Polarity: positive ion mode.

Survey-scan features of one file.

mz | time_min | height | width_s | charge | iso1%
162.039 | 3.09 | 5.6e1 | 2 | - | -
396.021 | 3.09 | 3.2e1 | 2 | - | -
268.100 | 3.11 | 3.2e1 | 3 | - | -
130.966 | 3.12 | 7.7e1 | 61 | - | -
392.150 | 3.12 | 3.3e1 | 4 | - | -
392.145 | 3.13 | 4.1e1 | 3 | - | -
334.031 | 3.15 | 1.5e2 | 3 | - | -
117.091 | 3.15 | 6.8e1 | 4 | - | -
347.122 | 3.15 | 5.7e1 | 3 | - | -
117.089 | 3.15 | 5.4e1 | 4 | - | -
626.045 | 3.20 | 6.3e1 | 3 | - | -
423.043 | 3.20 | 4.3e1 | 3 | - | -
381.017 | 3.20 | 3.6e1 | 3 | - | -
382.017 | 3.20 | 5.8e1 | 2 | - | -
191.030 | 3.22 | 1.5e2 | 3 | - | -
186.957 | 3.26 | 5.0e1 | 4 | - | -
307.162 | 3.28 | 4.2e1 | 4 | - | -
111.019 | 3.30 | 4.8e1 | 28 | - | -
130.004 | 3.31 | 4.8e1 | 4 | - | -
154.985 | 3.31 | 3.3e1 | 6 | - | -
102.011 | 3.31 | 3.3e1 | 6 | - | -
128.951 | 3.31 | 6.6e1 | 18 | - | -
1042.129 | 3.34 | 1.5e2 | 3 | 1 | 78
960.177 | 3.34 | 7.8e1 | 3 | 1 | 48
518.069 | 3.34 | 6.8e1 | 3 | - | -
547.026 | 3.34 | 5.4e1 | 4 | - | -
185.119 | 3.35 | 1.5e2 | 2 | - | -
234.097 | 3.35 | 9.1e1 | 4 | - | -
179.108 | 3.35 | 8.5e1 | 3 | - | -
204.124 | 3.35 | 7.9e1 | 4 | - | -
138.127 | 3.35 | 7.6e1 | 3 | - | -
438.121 | 3.35 | 6.8e1 | 5 | - | -
1012.169 | 3.35 | 5.9e1 | 3 | - | -
136.110 | 3.35 | 4.2e1 | 3 | - | -
1488.202 | 3.35 | 3.4e1 | 5 | - | -
1045.142 | 3.35 | 3.3e1 | 2 | - | -
1025.169 | 3.35 | 3.0e1 | 2 | - | -
942.173 | 3.36 | 1.4e2 | 2 | - | -
1011.184 | 3.36 | 7.4e1 | 5 | - | -
368.096 | 3.36 | 6.0e1 | 3 | - | -
997.094 | 3.36 | 4.7e1 | 2 | - | -
209.055 | 3.37 | 8.4e1 | 3 | - | -
449.061 | 3.37 | 7.5e1 | 3 | - | -
401.097 | 3.37 | 5.8e1 | 2 | - | -
391.085 | 3.37 | 3.4e1 | 2 | - | -
351.102 | 3.37 | 3.8e1 | 2 | - | -
501.978 | 3.37 | 3.1e1 | 3 | - | -
367.088 | 3.38 | 4.4e1 | 4 | - | -
321.106 | 3.39 | 4.4e1 | 3 | - | -
225.073 | 3.43 | 1.1e2 | 3 | - | -
440.032 | 3.43 | 9.1e1 | 2 | - | -
353.998 | 3.43 | 4.9e1 | 2 | - | -
411.081 | 3.43 | 3.7e1 | 2 | - | -
125.023 | 3.44 | 3.0e1 | 3 | - | -
130.005 | 3.45 | 4.8e1 | 5 | - | -
141.957 | 3.48 | 8.5e1 | 127 | - | -
369.112 | 3.48 | 8.0e1 | 5 | - | -
249.082 | 3.50 | 1.3e2 | 3 | - | -
757.210 | 3.55 | 8.4e1 | 3 | - | -
327.191 | 3.59 | 3.4e1 | 5 | - | -
128.950 | 3.64 | 7.3e1 | 27 | - | -
186.955 | 3.66 | 6.6e1 | 30 | - | -
111.984 | 3.66 | 3.3e1 | 10 | - | -
369.114 | 3.69 | 9.2e1 | 2 | - | -
353.133 | 3.73 | 3.8e1 | 4 | - | -
794.129 | 3.74 | 4.2e1 | 3 | - | -
194.065 | 3.75 | 1.4e2 | 2 | - | -
440.143 | 3.75 | 1.0e2 | 3 | - | -
409.025 | 3.75 | 9.7e1 | 2 | - | -
422.131 | 3.75 | 7.2e1 | 2 | - | -
489.991 | 3.75 | 5.3e1 | 3 | - | -
176.055 | 3.75 | 4.9e1 | 3 | - | -
210.064 | 3.75 | 4.5e1 | 4 | - | -
372.113 | 3.75 | 4.4e1 | 4 | - | -
356.114 | 3.75 | 1.1e2 | 2 | 1 | 19
311.073 | 3.75 | 3.7e1 | 3 | - | -
182.062 | 3.76 | 8.4e1 | 4 | - | -
154.987 | 3.77 | 3.2e1 | 11 | - | -
516.170 | 3.80 | 4.2e1 | 4 | - | -
387.117 | 3.82 | 1.4e2 | 5 | - | -
236.129 | 3.82 | 1.2e2 | 2 | - | -
1059.240 | 3.83 | 9.2e1 | 2 | - | -
174.968 | 3.83 | 6.8e1 | 5 | - | -
448.045 | 3.83 | 4.9e1 | 4 | - | -
643.154 | 3.83 | 3.4e1 | 2 | - | -
388.252 | 3.83 | 3.2e1 | 3 | - | -
489.054 | 3.83 | 3.1e1 | 4 | - | -
673.117 | 3.84 | 1.3e2 | 2 | - | -
425.077 | 3.84 | 1.3e2 | 4 | - | -
549.172 | 3.84 | 7.9e1 | 2 | - | -
378.019 | 3.84 | 6.9e1 | 3 | - | -
608.638 | 3.84 | 5.7e1 | 2 | - | -
432.176 | 3.84 | 5.4e1 | 4 | - | -
233.085 | 3.84 | 4.9e1 | 3 | - | -
406.095 | 3.84 | 3.3e1 | 3 | - | -
409.108 | 3.85 | 1.1e2 | 4 | - | -
175.038 | 3.85 | 1.0e2 | 3 | - | -
388.125 | 3.85 | 3.1e1 | 3 | - | -
383.116 | 3.87 | 7.1e1 | 3 | - | -
415.112 | 3.87 | 5.4e1 | 4 | - | -
453.035 | 3.87 | 4.2e1 | 3 | - | -
423.074 | 3.88 | 1.1e2 | 2 | - | -
558.180 | 3.88 | 8.7e1 | 2 | - | -
382.093 | 3.88 | 7.5e1 | 4 | - | -
308.108 | 3.88 | 4.8e1 | 4 | - | -
219.055 | 3.88 | 4.7e1 | 4 | - | -
403.113 | 3.88 | 3.7e1 | 5 | - | -
319.139 | 3.89 | 1.1e2 | 3 | - | -
398.113 | 3.89 | 6.2e1 | 3 | - | -
531.992 | 3.89 | 5.5e1 | 3 | - | -
431.107 | 3.89 | 5.3e1 | 3 | - | -
380.095 | 3.89 | 3.4e1 | 4 | - | -
403.108 | 3.90 | 4.5e1 | 4 | - | -
355.174 | 3.91 | 1.1e2 | 2 | - | -
266.121 | 3.91 | 3.0e1 | 3 | - | -
194.129 | 3.92 | 6.0e1 | 3 | - | -
111.979 | 3.93 | 3.5e1 | 6 | - | -
186.958 | 3.94 | 6.3e1 | 8 | - | -
113.962 | 3.95 | 1.4e2 | 358 | 1 | 16
741.213 | 3.97 | 5.2e1 | 2 | 1 | 35
411.081 | 3.97 | 1.2e2 | 3 | - | -
208.067 | 3.97 | 1.0e2 | 3 | - | -
224.066 | 3.97 | 9.9e1 | 4 | - | -
795.218 | 3.97 | 9.7e1 | 3 | - | -
337.999 | 3.97 | 4.7e1 | 4 | - | -
425.078 | 3.98 | 1.5e2 | 3 | 1 | 23
409.103 | 3.98 | 9.4e1 | 3 | - | -
386.113 | 3.98 | 8.2e1 | 2 | - | -
174.965 | 3.98 | 3.1e1 | 4 | - | -
309.050 | 3.99 | 3.2e1 | 3 | - | -
378.023 | 3.99 | 3.0e1 | 2 | - | -
225.147 | 4.01 | 8.3e1 | 2 | - | -
425.145 | 4.01 | 5.6e1 | 3 | - | -
149.096 | 4.01 | 4.3e1 | 3 | - | -
163.110 | 4.01 | 3.7e1 | 2 | - | -
387.197 | 4.02 | 1.0e2 | 3 | - | -
538.183 | 4.02 | 5.8e1 | 5 | - | -
189.126 | 4.02 | 5.6e1 | 3 | - | -
186.954 | 4.03 | 6.7e1 | 7 | - | -
154.989 | 4.04 | 4.2e1 | 15 | - | -
757.211 | 4.10 | 9.6e1 | 4 | 1 | 40
111.979 | 4.10 | 3.3e1 | 6 | - | -
102.013 | 4.13 | 4.4e1 | 18 | - | -
251.087 | 4.14 | 3.4e1 | 3 | - | -
354.113 | 4.17 | 6.5e1 | 2 | - | -
207.065 | 4.18 | 4.9e1 | 7 | 1 | 15
154.985 | 4.18 | 3.7e1 | 5 | - | -
193.049 | 4.19 | 6.5e1 | 3 | - | -
325.052 | 4.19 | 4.0e1 | 4 | - | -
353.162 | 4.20 | 4.4e1 | 5 | - | -
476.292 | 4.20 | 3.7e1 | 3 | - | -
484.172 | 4.21 | 4.9e1 | 3 | - | -
186.955 | 4.24 | 6.8e1 | 22 | - | -
648.066 | 4.25 | 7.9e1 | 3 | 1 | 58
340.154 | 4.27 | 7.8e1 | 4 | - | -
231.049 | 4.28 | 6.7e1 | 3 | - | -
127.038 | 4.28 | 6.2e1 | 3 | 1 | 8
698.172 | 4.28 | 3.7e1 | 3 | - | -
111.980 | 4.28 | 3.1e1 | 5 | - | -
449.107 | 4.30 | 3.8e1 | 3 | - | -
154.988 | 4.30 | 3.2e1 | 8 | - | -
625.170 | 4.33 | 4.5e1 | 3 | 1 | 32
235.618 | 4.34 | 1.2e2 | 2 | - | -
110.017 | 4.35 | 3.2e1 | 31 | - | -
575.164 | 4.36 | 1.1e2 | 4 | - | -
772.254 | 4.36 | 4.7e1 | 4 | - | -
575.170 | 4.37 | 1.3e2 | 4 | - | -
741.208 | 4.37 | 3.6e1 | 4 | - | -
315.131 | 4.39 | 3.7e1 | 2 | - | -
154.985 | 4.39 | 3.7e1 | 4 | - | -
443.288 | 4.40 | 1.1e2 | 3 | 1 | 23
512.197 | 4.43 | 8.8e1 | 3 | 1 | 30
423.043 | 4.46 | 1.1e2 | 4 | - | -
130.062 | 4.46 | 9.1e1 | 3 | - | -
479.068 | 4.46 | 4.1e1 | 3 | - | -
208.080 | 4.47 | 1.3e2 | 3 | - | -
224.076 | 4.47 | 4.4e1 | 5 | - | -
386.124 | 4.47 | 4.0e1 | 3 | - | -
421.006 | 4.48 | 5.3e1 | 3 | - | -
110.097 | 4.48 | 5.2e1 | 4 | - | -
452.022 | 4.48 | 4.3e1 | 3 | - | -
154.987 | 4.51 | 3.9e1 | 15 | - | -
111.983 | 4.51 | 3.1e1 | 6 | - | -
102.013 | 4.53 | 5.1e1 | 23 | - | -
225.144 | 4.55 | 8.4e1 | 5 | - | -
186.958 | 4.55 | 6.5e1 | 5 | - | -
440.108 | 4.56 | 8.3e1 | 5 | - | -
165.127 | 4.56 | 4.9e1 | 3 | - | -
575.172 | 4.57 | 5.0e1 | 4 | - | -
632.079 | 4.61 | 4.4e1 | 3 | - | -
102.010 | 4.61 | 3.3e1 | 2 | - | -
503.180 | 4.66 | 6.3e1 | 3 | - | -
128.950 | 4.67 | 7.6e1 | 21 | - | -
219.100 | 4.68 | 7.9e1 | 4 | - | -
130.007 | 4.69 | 6.3e1 | 89 | - | -
540.231 | 4.70 | 3.5e1 | 4 | - | -
512.193 | 4.74 | 4.1e1 | 5 | - | -
516.150 | 4.74 | 5.8e1 | 4 | - | -
102.013 | 4.75 | 4.2e1 | 9 | - | -
182.971 | 4.75 | 3.1e1 | 4 | - | -
